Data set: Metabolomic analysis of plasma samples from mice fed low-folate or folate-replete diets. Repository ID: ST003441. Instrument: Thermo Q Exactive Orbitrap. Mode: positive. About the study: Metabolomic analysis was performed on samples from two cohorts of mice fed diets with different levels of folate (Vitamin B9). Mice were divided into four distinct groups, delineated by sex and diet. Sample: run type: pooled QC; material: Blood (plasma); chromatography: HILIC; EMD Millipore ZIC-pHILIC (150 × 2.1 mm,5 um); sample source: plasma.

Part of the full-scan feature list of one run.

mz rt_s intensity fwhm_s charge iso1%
135.102 26 2.2e7 23 - -
114.091 28 2.0e6 74 - -
149.023 28 2.0e6 8 - -
89.060 30 3.0e6 10 - -
146.980 40 1.2e6 35 - -
135.102 47 2.4e7 60 - -
89.060 47 3.0e6 42 - -
149.023 48 2.0e6 7 - -
85.076 52 2.1e6 5 - -
146.980 57 1.4e6 30 - -
144.982 77 3.1e6 95 - -
146.980 86 1.4e6 22 - -
627.534 91 4.1e6 9 1 37
887.562 91 1.5e6 8 1 54
885.366 92 5.1e6 10 1 56
902.393 92 4.5e6 9 1 59
904.589 92 3.3e6 9 1 49
869.370 92 1.5e6 12 1 62
89.060 93 2.4e6 8 - -
84.283 93 1.7e6 5 - -
636.477 94 1.7e6 7 2 108
607.457 95 1.9e6 8 2 57
782.567 96 1.2e8 16 1 50
806.568 96 1.1e8 16 1 54
784.582 96 7.6e7 18 1 46
832.584 96 1.6e7 15 1 51
780.552 96 1.2e7 15 1 49
756.552 96 1.0e7 16 1 44
86.951 96 6.0e6 12 - -
89.618 96 5.2e6 10 - -
830.569 96 4.1e6 16 1 51
732.552 96 3.9e6 18 1 41
804.552 96 3.7e6 16 1 60
772.583 96 3.3e6 23 - -
87.175 96 3.1e6 10 - -
89.729 96 2.8e6 15 - -
796.582 96 1.9e6 13 - -
86.950 96 1.6e6 12 - -
89.842 96 1.5e6 15 - -
578.436 96 1.5e6 9 2 71
89.616 96 1.5e6 10 - -
735.572 96 1.3e6 23 - -
758.567 97 2.3e8 18 1 46
810.599 97 6.2e7 21 1 50
834.599 97 3.3e7 16 1 53
84.284 97 1.2e7 12 - -
84.396 97 5.1e6 12 - -
125.000 97 3.5e6 14 - -
84.283 97 3.1e6 10 - -
87.063 97 2.9e6 16 - -
90.066 97 2.9e6 20 - -
768.587 97 1.7e6 14 1 50
87.287 97 1.5e6 15 - -
92.732 97 1.5e6 15 - -
854.567 97 1.5e6 14 1 48
90.177 97 1.4e6 18 - -
820.583 99 1.4e6 15 1 68
282.279 101 5.0e7 16 1 20
761.586 101 3.0e7 23 1 26
813.617 101 7.6e6 22 - -
87.399 101 4.9e6 23 - -
84.508 101 2.5e6 11 - -
87.511 101 2.4e6 23 - -
310.310 101 2.1e6 15 1 21
794.603 101 1.6e6 16 - -
399.250 101 1.5e6 13 - -
84.620 101 1.3e6 16 - -
315.174 101 1.3e6 14 - -
786.598 102 1.1e8 23 1 48
393.286 102 3.7e7 15 1 23
734.568 102 2.9e6 18 - -
773.586 102 2.0e6 15 1 46
563.551 102 1.5e6 11 1 36
376.259 103 2.6e7 15 1 23
703.573 103 4.6e6 24 1 40
701.557 103 1.9e6 20 1 52
280.263 104 2.5e7 16 1 20
263.237 104 3.3e6 17 1 23
814.625 104 2.6e6 26 1 33
256.263 104 1.9e6 15 1 23
278.248 104 1.7e6 21 - -
265.253 104 1.3e6 16 - -
239.164 105 3.9e6 8 1 21
585.271 105 3.0e6 14 1 34
279.232 105 1.8e6 16 - -
548.373 107 3.2e6 22 - -
296.258 107 3.0e6 20 - -
219.195 107 1.3e6 13 - -
254.248 108 1.9e6 17 - -
538.387 108 1.9e6 24 - -
344.243 109 1.5e6 11 - -
185.077 109 1.3e6 29 - -
550.387 110 3.2e6 24 1 42
156.138 110 2.0e6 11 - -
552.403 110 1.9e6 21 - -
549.375 110 1.4e6 21 - -
524.371 111 1.4e8 24 1 29
191.164 111 7.8e7 9 1 11
568.339 111 5.3e7 23 1 33
173.154 111 5.1e6 9 1 11
502.293 111 2.7e6 17 1 36
298.274 111 2.7e6 16 - -
478.292 111 2.5e6 20 - -
208.191 111 2.4e6 9 - -
426.357 111 1.3e6 21 - -
314.269 111 1.2e6 18 - -
253.143 111 1.2e6 9 - -
115.112 112 2.0e7 9 1 9
280.136 112 4.3e6 16 1 17
526.292 112 2.1e6 21 1 42
100.076 112 1.7e6 10 - -
519.327 112 1.7e6 24 - -
316.284 112 1.6e6 15 - -
520.307 112 1.5e6 20 - -
522.356 114 1.2e8 23 1 28
544.340 114 1.0e8 22 1 30
546.357 114 2.3e7 23 1 33
184.073 114 2.2e7 33 - -
542.324 114 7.5e6 22 1 30
237.148 114 2.2e6 14 - -
294.242 114 1.6e6 21 - -
296.131 114 1.5e6 11 - -
508.339 114 1.4e6 22 - -
496.340 115 3.6e8 21 1 27
520.340 115 3.0e8 22 1 29
510.355 115 4.2e6 23 1 31
482.324 115 3.2e6 22 - -
613.350 115 2.8e6 11 1 48
228.196 115 2.8e6 16 1 18
89.060 116 2.5e6 22 - -
454.293 116 2.1e6 18 - -
571.360 116 1.5e6 20 - -
496.309 118 1.8e6 22 - -
269.099 118 1.6e6 21 - -
251.185 118 1.4e6 9 - -
238.099 119 2.0e8 14 1 15
494.324 119 1.2e7 20 1 27
125.015 119 1.2e7 7 - -
482.360 119 1.4e6 21 - -
564.358 119 1.4e6 10 - -
478.330 119 1.3e6 7 - -
518.323 120 5.8e6 23 - -
476.306 120 4.3e6 12 1 29
149.023 120 2.4e6 420 1 12
220.089 120 2.1e6 14 1 15
499.349 120 2.0e6 21 - -
468.308 120 1.9e6 17 1 27
991.671 120 1.4e6 16 - -
370.295 120 1.3e6 12 - -
172.133 122 1.3e6 213 - -
149.117 123 1.6e7 7 1 7
125.015 123 1.3e7 12 - -
432.280 123 8.0e6 9 1 19
117.091 123 6.4e6 17 - -
131.107 123 2.9e6 8 - -
224.084 125 6.5e7 14 1 14
226.180 125 4.6e7 8 1 14
207.057 125 2.3e7 15 1 13
244.191 125 1.3e7 8 1 14
388.254 125 1.1e7 9 1 19
136.105 125 1.1e7 3 1 5
179.062 125 5.8e6 16 1 12
127.012 125 4.7e6 17 1 8
198.185 125 3.1e6 7 - -
180.175 125 2.4e6 8 1 16
371.227 125 1.7e6 8 - -
512.335 125 1.4e6 16 - -
343.295 125 1.3e6 15 - -
89.060 126 3.9e7 3 1 2
73.065 126 3.1e7 8 1 6
193.144 126 1.5e6 7 - -
117.091 127 2.4e7 5 1 7
136.105 127 2.3e7 7 1 2
344.227 127 1.4e7 8 1 16
327.201 127 6.1e6 7 - -
312.218 127 3.7e6 7 - -
135.102 128 3.4e8 9 1 0
73.065 128 3.0e7 13 1 6
114.091 128 2.1e7 8 1 6
130.086 128 1.2e7 8 1 5
152.128 128 9.3e6 9 1 7
90.063 128 2.0e6 8 - -
114.091 130 1.8e7 3 1 7
283.175 130 1.7e7 6 1 12
254.094 130 8.8e6 17 1 17
125.000 130 1.3e6 9 - -
533.325 130 1.3e6 8 - -
300.201 131 1.4e7 6 1 12
212.164 131 5.5e6 6 1 17
346.222 131 3.3e6 9 1 20
253.100 131 2.3e6 6 - -
230.140 131 1.9e6 14 - -
380.255 131 1.5e6 8 - -
230.175 131 1.4e6 7 - -
302.196 132 2.4e8 5 1 16
239.149 132 5.9e7 6 1 10
248.222 132 1.4e7 8 1 16
256.175 132 7.5e6 6 1 12
192.159 132 4.3e6 6 1 7
222.058 132 2.4e6 5 - -
